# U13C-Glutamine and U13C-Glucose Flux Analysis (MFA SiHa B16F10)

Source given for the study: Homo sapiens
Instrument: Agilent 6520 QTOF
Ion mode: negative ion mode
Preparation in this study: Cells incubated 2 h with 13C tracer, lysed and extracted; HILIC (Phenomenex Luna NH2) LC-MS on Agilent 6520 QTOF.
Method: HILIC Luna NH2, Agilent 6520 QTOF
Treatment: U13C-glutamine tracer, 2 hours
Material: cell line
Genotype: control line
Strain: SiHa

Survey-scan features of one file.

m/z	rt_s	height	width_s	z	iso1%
134.973	666	1.7e3	41	-	-
254.907	668	2.1e3	20	-	-
334.132	668	1.2e3	7	-	-
258.984	669	1.4e3	11	-	-
234.927	669	1.2e3	13	-	-
138.942	670	1.8e3	35	-	-
310.904	670	1.5e3	5	-	-
406.161	670	1.2e3	62	-	-
436.859	671	1.0e3	11	-	-
334.896	672	1.5e3	10	-	-
216.921	672	1.2e3	38	-	-
285.044	673	1.3e3	9	-	-
352.863	673	1.0e3	16	-	-
211.078	674	1.4e3	6	-	-
222.931	674	1.1e3	53	-	-
276.888	675	1.3e3	22	-	-
254.906	676	2.5e3	53	-	-
122.968	676	2.2e3	29	-	-
98.952	676	2.0e3	34	-	-
336.956	676	1.5e3	9	-	-
414.873	676	1.0e3	19	-	-
259.112	678	1.1e3	29	-	-
178.984	678	1.1e3	20	-	-
345.084	679	1.1e3	12	-	-
434.860	679	1.1e3	41	-	-
228.931	680	2.4e3	25	-	-
289.065	680	2.1e3	70	-	-
334.895	680	1.7e3	16	-	-
806.989	681	2.5e3	8	-	-
1001.919	681	1.9e3	80	1	20
880.022	681	1.5e3	37	-	-
400.869	681	1.2e3	22	-	-
691.976	681	1.1e3	9	-	-
302.944	681	1.1e3	12	-	-
283.262	682	2.0e3	19	-	-
339.041	683	1.2e3	12	1	31
310.916	683	1.2e3	12	-	-
255.961	683	1.1e3	17	-	-
249.031	683	1.0e3	8	-	-
456.841	684	1.1e3	25	-	-
247.037	686	3.0e3	7	-	-
414.884	686	1.0e3	29	-	-
238.957	687	1.2e3	26	-	-
233.044	688	1.2e3	7	-	-
334.133	689	1.3e3	38	-	-
255.959	689	1.3e3	71	-	-
336.908	690	2.8e3	18	-	-
192.069	690	1.4e3	10	-	-
257.046	691	2.7e3	132	-	-
436.866	691	1.7e3	60	-	-
396.926	691	1.0e3	7	-	-
418.913	693	2.3e3	26	-	-
518.855	693	1.1e3	21	-	-
183.006	694	1.1e3	25	-	-
496.846	694	1.1e3	10	-	-
165.040	695	2.5e3	36	-	-
150.079	696	1.2e3	14	-	-
396.937	696	1.1e3	7	-	-
330.990	696	1.0e3	9	-	-
522.927	697	1.9e3	10	-	-
340.990	698	3.2e3	56	-	-
462.916	698	1.8e3	18	-	-
211.076	698	1.5e3	23	-	-
444.972	698	1.2e3	26	-	-
258.986	699	3.2e3	103	-	-
504.995	699	1.5e3	44	-	-
635.217	699	1.0e3	16	-	-
336.959	700	2.2e3	71	-	-
225.097	700	1.7e3	32	-	-
442.136	700	1.4e3	31	-	-
247.982	700	1.0e3	28	-	-
336.906	701	3.1e3	104	-	-
406.159	701	1.4e3	87	-	-
604.921	701	1.3e3	4	-	-
215.033	701	1.2e3	30	-	-
464.903	701	1.2e3	22	-	-
518.863	701	1.2e3	7	-	-
544.904	701	1.1e3	11	-	-
516.954	701	1.0e3	11	-	-
380.930	702	1.7e3	38	-	-
384.952	702	1.4e3	32	-	-
346.020	702	1.1e3	16	-	-
509.014	703	1.7e3	39	-	-
574.991	703	1.7e3	39	-	-
496.854	703	1.1e3	18	-	-
146.028	704	2.7e3	58	-	-
422.992	704	2.2e3	42	-	-
443.131	704	1.6e3	36	-	-
127.001	705	2.9e3	59	-	-
500.897	705	1.1e3	16	-	-
358.890	706	2.7e3	26	-	-
329.989	706	1.2e3	14	-	-
238.955	706	1.2e3	27	-	-
310.922	707	1.3e3	5	-	-
500.906	707	1.2e3	34	-	-
599.236	707	1.0e3	52	-	-
551.029	708	1.5e3	40	-	-
418.962	708	1.3e3	5	-	-
516.949	708	1.1e3	12	-	-
249.034	709	1.3e3	42	-	-
286.910	709	1.2e3	54	-	-
396.936	709	1.1e3	10	-	-
362.970	710	2.6e3	59	-	-
314.930	710	1.6e3	18	-	-
544.918	711	1.2e3	7	-	-
532.981	713	1.7e3	46	-	-
178.982	713	1.6e3	122	-	-
444.968	713	1.5e3	40	-	-
388.029	714	1.5e3	45	-	-
339.046	714	1.5e3	51	-	-
414.879	714	1.0e3	9	-	-
308.097	716	1.3e3	16	-	-
235.181	716	1.3e3	142	-	-
183.005	717	1.1e3	71	-	-
275.104	717	1.0e3	22	-	-
450.979	718	2.7e3	57	-	-
275.107	719	1.1e3	23	-	-
464.893	720	1.4e3	12	-	-
234.922	720	1.4e3	15	-	-
211.079	720	1.3e3	33	-	-
392.937	720	1.1e3	47	-	-
600.825	720	1.0e3	18	-	-
285.101	721	2.0e3	17	-	-
418.914	721	1.9e3	26	-	-
302.949	721	1.5e3	41	-	-
283.264	722	2.0e3	117	-	-
258.926	722	1.5e3	57	-	-
384.952	722	1.1e3	18	-	-
400.874	722	1.1e3	12	-	-
546.893	722	1.0e3	37	-	-
99.007	723	1.7e3	80	-	-
94.981	724	2.9e3	130	-	-
180.954	724	1.3e3	22	-	-
411.992	724	1.0e3	22	-	-
380.924	725	1.3e3	14	-	-
956.968	725	1.2e3	10	-	-
352.861	726	1.2e3	47	-	-
234.925	728	1.0e3	16	-	-
292.893	729	2.2e3	72	-	-
522.918	729	1.3e3	5	-	-
398.882	729	1.2e3	29	-	-
255.106	730	3.2e3	38	-	-
434.946	730	1.9e3	64	-	-
254.907	731	1.8e3	48	-	-
174.106	731	1.0e3	19	-	-
302.949	732	1.5e3	24	-	-
440.928	733	2.5e3	8	-	-
337.107	733	1.0e3	33	-	-
162.965	733	1.0e3	12	-	-
380.928	734	1.3e3	7	-	-
462.908	734	1.2e3	18	-	-
386.937	734	1.1e3	9	-	-
434.949	735	1.6e3	7	-	-
308.100	735	1.3e3	26	-	-
286.910	735	1.1e3	11	-	-
352.944	736	3.0e3	81	-	-
289.066	736	1.8e3	55	-	-
304.935	737	1.0e3	70	-	-
376.901	738	1.3e3	41	-	-
238.958	739	1.8e3	42	-	-
440.922	740	2.2e3	12	-	-
594.782	740	1.3e3	26	1	33
287.045	740	1.2e3	6	-	-
304.929	740	1.1e3	19	-	-
358.889	741	2.3e3	48	-	-
254.906	741	2.0e3	15	-	-
131.083	743	2.5e3	60	-	-
198.912	743	1.0e3	17	-	-
436.858	747	1.1e3	17	-	-
164.976	748	1.9e3	58	-	-
310.927	748	1.8e3	29	-	-
418.918	748	1.5e3	9	-	-
339.046	748	1.0e3	22	-	-
380.929	749	1.1e3	16	-	-
233.927	749	1.1e3	14	-	-
464.892	749	1.0e3	12	-	-
456.840	750	1.3e3	50	-	-
275.107	752	1.4e3	35	-	-
540.835	752	1.0e3	19	-	-
316.884	753	1.1e3	7	-	-
450.977	753	1.1e3	14	-	-
195.076	754	1.6e3	9	-	-
983.001	754	1.3e3	57	-	-
352.866	754	1.1e3	9	-	-
512.827	754	1.1e3	38	-	-
328.892	755	1.3e3	38	-	-
178.058	757	1.1e3	49	-	-
227.200	757	1.1e3	19	-	-
263.011	758	2.2e3	24	-	-
216.920	758	1.5e3	30	-	-
258.923	759	1.3e3	15	-	-
298.923	759	1.1e3	58	-	-
198.911	759	1.1e3	6	-	-
368.887	759	1.0e3	5	-	-
174.059	760	1.9e3	58	-	-
195.081	760	1.7e3	12	-	-
158.950	760	1.1e3	5	-	-
255.958	760	1.0e3	17	-	-
286.908	762	1.1e3	19	-	-
334.896	764	3.2e3	64	-	-
